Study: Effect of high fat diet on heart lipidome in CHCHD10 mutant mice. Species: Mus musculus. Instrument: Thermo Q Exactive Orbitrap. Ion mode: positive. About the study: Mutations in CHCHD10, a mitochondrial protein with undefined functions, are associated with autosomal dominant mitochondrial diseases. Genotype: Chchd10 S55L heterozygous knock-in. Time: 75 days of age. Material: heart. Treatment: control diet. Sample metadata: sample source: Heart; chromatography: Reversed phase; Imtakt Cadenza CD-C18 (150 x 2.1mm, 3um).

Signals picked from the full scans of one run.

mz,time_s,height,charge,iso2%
661.9507,1353,4.3e5,-,-
734.6298,1353,4.0e5,-,-
762.5971,1353,2.9e5,-,-
908.7889,1353,2.7e5,-,-
990.7857,1353,2.6e5,-,-
759.6356,1353,2.0e5,-,-
798.6392,1354,3.1e6,1,13
659.5947,1354,1.5e6,1,-
682.5983,1354,1.0e6,-,-
832.7141,1354,6.2e5,1,-
1006.7823,1354,6.0e5,1,-
934.8052,1354,3.9e5,1,-
551.5033,1354,3.6e5,-,-
714.5864,1354,2.6e5,-,-
880.7566,1354,2.0e5,-,-
621.6283,1356,1.6e6,1,-
1054.2951,1356,1.3e6,1,83
722.7503,1356,3.1e5,-,-
794.5661,1356,3.1e5,-,-
781.6115,1356,2.5e5,1,-
564.4285,1356,2.4e5,-,-
931.7261,1356,2.2e5,-,-
602.5121,1357,4.4e6,-,-
337.2732,1357,1.8e6,1,-
833.4716,1357,1.7e6,1,17
1169.7384,1357,6.7e5,1,-
851.4821,1357,6.7e5,1,-
782.6844,1357,3.5e5,-,-
395.3519,1357,2.6e5,-,-
894.8823,1357,2.2e5,-,-
781.4581,1358,3.6e6,1,9
754.6508,1358,5.4e5,1,-
1187.7510,1358,4.2e5,1,-
572.5245,1358,4.0e5,-,-
367.3204,1358,3.5e5,-,-
515.4122,1358,2.0e5,-,-
649.5184,1359,4.0e6,1,-
815.7030,1359,3.0e6,1,-
874.7243,1359,2.4e6,1,24
617.5126,1359,1.6e6,1,-
850.4985,1359,1.1e6,-,-
787.6676,1359,1.1e6,-,-
813.6832,1359,1.0e6,-,-
370.4040,1359,9.4e5,1,-
900.7406,1359,8.9e5,1,20
1034.8138,1359,8.5e5,1,-
808.7019,1359,3.7e5,1,-
599.4240,1359,3.4e5,-,-
785.5882,1359,3.2e5,-,-
690.6748,1359,3.0e5,-,-
982.7829,1359,2.8e5,1,-
807.5724,1359,2.3e5,-,-
642.6025,1360,3.8e6,1,12
607.5648,1360,3.5e6,1,-
620.7062,1360,1.4e6,1,-
341.3045,1360,1.4e6,1,-
633.5808,1360,1.2e6,-,-
369.3360,1360,4.8e5,-,-
686.6140,1360,4.8e5,-,-
886.7484,1360,2.4e5,1,-
984.7965,1360,2.2e5,-,-
658.6474,1361,5.6e5,1,-
651.5900,1361,3.7e5,-,-
537.5362,1361,2.6e5,-,-
748.7897,1361,2.5e5,-,-
639.6476,1363,1.2e6,1,-
634.5407,1363,1.2e6,1,-
676.6587,1363,1.1e6,1,-
720.6494,1363,8.9e5,1,-
712.6812,1363,6.8e5,1,-
682.6692,1363,6.5e5,1,-
702.6375,1363,6.5e5,1,-
1010.8122,1363,5.0e5,1,-
744.5541,1363,3.0e5,-,-
536.5755,1363,2.3e5,-,-
1014.7871,1363,2.2e5,1,-
1008.7938,1363,2.0e5,-,-
737.7482,1364,3.1e6,1,12
751.7640,1364,2.7e6,1,14
694.6811,1364,2.4e6,1,-
609.5812,1364,1.5e6,1,15
614.6226,1364,1.1e6,1,-
591.5706,1364,1.1e6,1,-
565.5535,1364,1.1e6,1,-
672.6252,1364,8.9e5,1,-
587.5040,1364,8.6e5,1,-
583.5666,1364,8.5e5,1,-
930.7237,1364,3.5e5,-,-
264.2680,1364,3.4e5,-,-
742.6145,1364,2.7e5,-,-
654.6210,1364,2.4e5,-,-
881.7585,1364,2.2e5,-,-
1058.8353,1365,2.8e6,1,28
605.5497,1365,1.7e6,1,-
651.5345,1365,1.5e6,1,-
708.6970,1365,1.4e6,1,-
723.7319,1365,1.3e6,1,-
661.6111,1365,7.6e5,1,-
837.7296,1365,6.8e5,1,-
608.6321,1365,5.4e5,1,-
1030.8164,1365,4.0e5,1,-
916.7949,1365,3.9e5,1,-
678.6388,1365,3.8e5,1,-
1041.8068,1365,3.8e5,1,-
912.7611,1365,2.7e5,-,-
760.6430,1365,2.0e5,-,-
547.4720,1366,1.4e6,1,-
806.5695,1366,3.5e5,-,-
891.7822,1366,3.4e5,-,-
698.6460,1366,3.1e5,-,-
383.3303,1366,3.0e5,-,-
864.8723,1366,2.7e5,-,-
675.5341,1366,2.4e5,-,-
1085.8523,1366,2.1e5,1,-
1032.8198,1367,1.2e6,1,-
1128.3147,1367,9.0e5,1,108
617.5844,1367,5.4e5,1,-
626.6065,1367,4.1e5,1,-
652.6240,1367,3.5e5,1,-
819.5293,1367,3.1e5,-,-
610.1831,1367,2.7e5,-,-
855.7439,1367,2.6e5,-,-
614.4820,1367,2.1e5,-,-
635.5953,1368,1.1e6,1,15
872.7092,1368,7.1e5,1,-
599.4634,1368,6.7e5,-,-
601.5682,1370,8.4e5,-,-
599.4525,1370,8.2e5,-,-
1171.7531,1370,3.9e5,1,-
944.7382,1370,3.8e5,-,-
797.7038,1370,3.5e5,-,-
861.7359,1370,3.0e5,-,-
853.4942,1370,2.8e5,-,-
392.2872,1370,2.7e5,-,-
604.5283,1371,1.9e6,1,-
704.6903,1371,4.8e5,1,-
708.6489,1371,4.6e5,1,-
834.7155,1371,4.3e5,1,-
699.5943,1371,3.8e5,-,-
1028.8003,1371,3.4e5,1,-
536.1645,1372,2.4e5,-,-
828.6490,1373,2.1e6,1,21
684.6128,1373,1.7e6,1,-
682.6341,1373,7.7e5,1,-
794.6200,1373,5.7e5,-,-
601.4769,1373,4.4e5,-,-
793.6126,1373,2.5e5,-,-
803.8209,1373,2.1e5,-,-
653.6626,1374,2.4e6,1,-
696.6852,1374,1.2e6,1,15
860.7332,1374,4.8e5,-,-
726.6953,1374,4.5e5,1,-
853.5184,1374,4.2e5,-,-
754.6693,1374,3.8e5,-,-
653.5487,1374,3.5e5,-,-
1182.9262,1374,3.2e5,1,-
945.7426,1374,2.9e5,-,-
565.5661,1374,2.7e5,-,-
820.8461,1374,2.6e5,1,-
936.9315,1374,2.6e5,-,-
866.7773,1374,2.4e5,1,-
664.6595,1375,4.2e6,1,12
646.6487,1375,2.6e6,1,10
710.6288,1375,1.2e6,1,28
892.7167,1375,1.1e6,1,25
589.5191,1375,3.3e5,-,-
840.6879,1375,2.1e5,-,-
958.7549,1375,2.1e5,1,-
1068.3481,1377,3.7e6,1,97
736.6437,1377,1.0e6,-,-
737.6466,1377,8.0e5,1,-
730.6693,1377,3.4e5,-,-
738.0582,1377,3.0e5,-,-
570.4568,1377,2.6e5,-,-
782.6438,1378,1.2e6,1,23
615.5343,1378,6.9e5,1,-
762.6600,1378,6.6e5,1,-
636.5551,1378,5.3e5,1,-
1004.8037,1378,4.8e5,1,-
728.6536,1378,4.2e5,-,-
663.9483,1378,3.9e5,-,-
713.6432,1378,3.9e5,-,-
664.9444,1378,3.3e5,-,-
825.6756,1378,3.0e5,-,-
928.7713,1378,2.7e5,-,-
695.0104,1378,2.6e5,-,-
838.7465,1378,2.2e5,-,-
339.3449,1378,2.1e5,-,-
918.9201,1378,2.0e5,-,-
549.4871,1379,1.2e6,1,-
1188.7520,1379,2.6e5,1,-
789.6773,1379,2.5e5,-,-
872.7424,1379,2.1e5,-,-
633.5292,1379,2.1e5,-,-
824.7683,1379,2.0e5,-,-
809.4903,1380,3.8e6,1,-
722.6642,1380,1.2e6,-,-
687.6269,1380,8.2e5,1,-
835.4863,1380,7.4e5,-,-
888.7655,1380,7.4e5,1,-
1042.8184,1380,7.2e5,1,27
980.8038,1380,6.9e5,-,-
636.7012,1380,6.4e5,-,-
892.7940,1380,6.0e5,-,-
914.7813,1380,4.9e5,-,-
810.7169,1380,3.9e5,-,-
526.4308,1380,3.4e5,-,-
740.7120,1381,6.4e5,-,-
590.4274,1381,6.3e5,-,-
852.5147,1381,5.0e5,-,-
700.5375,1383,1.6e6,1,-
696.6498,1383,1.2e6,-,-
643.4717,1383,1.0e6,-,-
273.2572,1383,9.1e5,-,-
263.1273,1383,8.3e5,-,-
285.2574,1383,6.6e5,-,-
367.3354,1383,5.8e5,-,-
299.2729,1383,3.5e5,-,-
833.5833,1384,2.9e6,1,-
838.6692,1384,2.8e6,-,-
507.3463,1384,2.7e6,-,-
575.4087,1384,2.6e6,1,-
685.5189,1384,2.5e6,-,-
617.4553,1384,1.9e6,1,-
631.4715,1384,1.8e6,1,-
395.3666,1384,1.7e6,-,-
259.2416,1384,1.4e6,-,-
427.2837,1384,1.4e6,-,-
585.5390,1384,1.4e6,1,-
439.2835,1384,1.3e6,-,-
319.1899,1384,1.3e6,-,-
465.4450,1384,1.2e6,-,-
339.3039,1384,1.2e6,-,-
413.2680,1384,1.2e6,-,-
381.3511,1384,1.2e6,-,-
823.6568,1384,1.0e6,-,-
328.3074,1384,9.0e5,-,-
355.3351,1384,8.6e5,-,-
407.3666,1384,8.1e5,-,-
493.3307,1384,5.3e5,-,-
725.5494,1384,4.8e5,-,-
543.4925,1384,4.4e5,-,-
383.3668,1384,3.9e5,-,-
421.3824,1384,3.0e5,-,-
401.2684,1384,2.7e5,-,-
763.6010,1385,4.0e6,1,-
739.5656,1385,3.0e6,1,-
373.2367,1385,2.6e6,1,-
331.1898,1385,2.6e6,1,-
1143.3652,1385,2.5e6,1,75
727.5654,1385,2.3e6,1,-
327.3040,1385,2.1e6,-,-
1142.3662,1385,1.9e6,-,-
545.5075,1385,1.9e6,1,-
796.7078,1385,1.9e6,-,-
387.2523,1385,1.8e6,-,-
495.3463,1385,1.8e6,1,-
481.3306,1385,1.6e6,1,-
477.4450,1385,1.6e6,1,-
563.4091,1385,1.5e6,-,-
508.3501,1385,1.5e6,-,-
589.4252,1385,1.5e6,-,-
453.2994,1385,1.4e6,-,-
781.6116,1385,1.3e6,-,-
611.5545,1385,1.3e6,-,-
824.6602,1385,1.1e6,-,-
612.5573,1385,1.1e6,-,-
409.3823,1385,1.1e6,-,-
469.3309,1385,1.0e6,-,-
951.7361,1385,8.4e5,-,-
475.4296,1385,5.3e5,-,-
271.2415,1385,5.0e5,-,-
699.5342,1386,3.7e6,-,-
599.5529,1386,2.6e6,1,-
549.3929,1386,1.7e6,1,-
463.4290,1386,1.5e6,1,-
521.3619,1386,1.4e6,1,-
678.6754,1386,1.4e6,-,-
341.3198,1386,1.2e6,-,-
731.5738,1386,9.5e5,-,-
313.2883,1386,7.8e5,-,-
449.3046,1386,3.5e5,-,-
449.4139,1386,3.3e5,-,-
435.3976,1386,3.1e5,-,-
531.4074,1387,2.9e6,-,-
660.6657,1387,1.2e6,1,-
657.4873,1387,1.1e6,-,-
637.6114,1387,1.1e6,-,-
686.5217,1387,1.1e6,-,-
381.2418,1387,9.0e5,-,-
950.7320,1387,7.5e5,-,-
619.6005,1387,7.1e5,-,-
482.4046,1387,3.6e5,-,-
345.2055,1387,2.9e5,-,-
828.6845,1388,4.5e6,1,22
862.7474,1388,9.5e5,-,-
1018.8183,1388,6.2e5,1,-
369.3512,1388,6.2e5,-,-
788.6732,1388,5.9e5,1,-
589.5185,1388,5.2e5,-,-
355.2262,1388,4.9e5,-,-
650.5209,1388,4.2e5,-,-
593.5853,1390,7.2e5,-,-
632.5278,1390,6.1e5,-,-
663.6271,1390,6.0e5,1,-
836.7309,1390,5.2e5,-,-
837.7348,1390,5.1e5,-,-
638.5713,1390,3.6e5,-,-
750.6595,1390,3.4e5,-,-
758.5677,1391,4.5e6,1,-
784.5833,1391,3.2e6,-,-
768.5522,1391,2.4e6,-,-
1056.8330,1391,1.9e6,1,-
792.5531,1391,1.7e6,-,-
648.7372,1391,1.7e6,1,-
994.8189,1391,1.4e6,1,-
782.5688,1391,1.1e6,-,-
744.5531,1391,9.7e5,-,-
794.5670,1391,7.3e5,-,-
611.5963,1391,5.4e5,-,-
787.6666,1391,5.3e5,-,-
689.6432,1391,5.1e5,-,-
866.7002,1391,4.9e5,-,-
614.5713,1391,4.7e5,-,-
618.5125,1391,4.2e5,-,-
921.3109,1391,3.5e5,-,-
751.5613,1391,3.5e5,-,-
722.6641,1391,3.5e5,-,-
862.8929,1391,3.3e5,-,-
645.6172,1391,3.3e5,-,-
624.5064,1391,3.0e5,-,-
631.6208,1391,3.0e5,-,-
680.4794,1392,4.6e5,-,-
732.7216,1392,4.5e5,1,-
835.4862,1392,4.0e5,-,-
341.3046,1392,3.9e5,-,-
313.2732,1392,3.8e5,-,-
706.6703,1392,3.6e5,1,-
766.5790,1392,3.3e5,-,-
852.5126,1392,2.7e5,-,-
290.2685,1392,2.5e5,-,-
671.6329,1392,2.4e5,-,-
848.2907,1392,2.4e5,-,-
608.5685,1392,2.1e5,-,-
842.7044,1393,2.2e6,1,21
772.2732,1393,3.9e5,1,56
684.6495,1393,3.5e5,-,-
824.7323,1393,3.0e5,1,-
995.3294,1393,2.8e5,1,-
587.5404,1393,2.8e5,-,-
617.5129,1393,2.0e5,-,-
629.5493,1394,2.4e6,1,-
992.7690,1394,6.6e5,1,-
710.6652,1394,5.0e5,1,-
383.3301,1394,5.0e5,-,-
754.7274,1394,3.5e5,-,-
680.6546,1394,2.5e5,-,-
635.5420,1394,2.5e5,-,-
704.6905,1394,2.3e5,-,-
1070.3470,1394,2.2e5,-,-
637.5578,1394,2.1e5,-,-
468.3893,1394,2.1e5,-,-
1032.8347,1395,2.2e6,1,-
738.6596,1395,2.2e6,1,-
724.7160,1395,1.3e6,1,11
680.6903,1395,7.6e5,1,-
794.6449,1395,4.8e5,-,-
956.8019,1395,4.3e5,1,-
473.3984,1395,3.4e5,-,-
1023.8827,1395,3.3e5,-,-
776.6751,1395,3.2e5,1,-
834.7162,1395,2.6e5,-,-
802.6891,1395,2.2e5,-,-
712.6441,1397,2.0e6,1,14
522.5605,1397,5.6e5,1,-
398.4353,1397,3.3e5,-,-
997.8680,1397,2.8e5,1,-
736.6801,1397,2.0e5,-,-
764.6754,1398,3.2e6,1,-
838.7477,1398,6.7e5,1,-
982.8196,1398,5.5e5,1,-
948.9667,1398,3.6e5,1,-
698.2548,1398,3.0e5,-,-
490.4252,1398,2.6e5,-,-
1008.8344,1399,3.5e6,1,-
864.7638,1399,1.1e6,1,-
870.6950,1399,8.3e5,1,20
1034.8448,1399,6.9e5,1,-
942.7525,1399,6.5e5,1,-
1070.8494,1399,5.3e5,1,-
832.8829,1399,3.1e5,1,-
920.8213,1399,2.9e5,1,-
916.7384,1399,2.8e5,-,-
750.6964,1399,2.2e5,-,-
790.6912,1400,2.7e6,1,-
890.7796,1400,1.5e6,1,-
916.7950,1400,1.1e6,1,-
802.7640,1400,4.0e5,-,-
1059.8521,1400,3.2e5,-,-
854.7430,1400,3.0e5,1,-
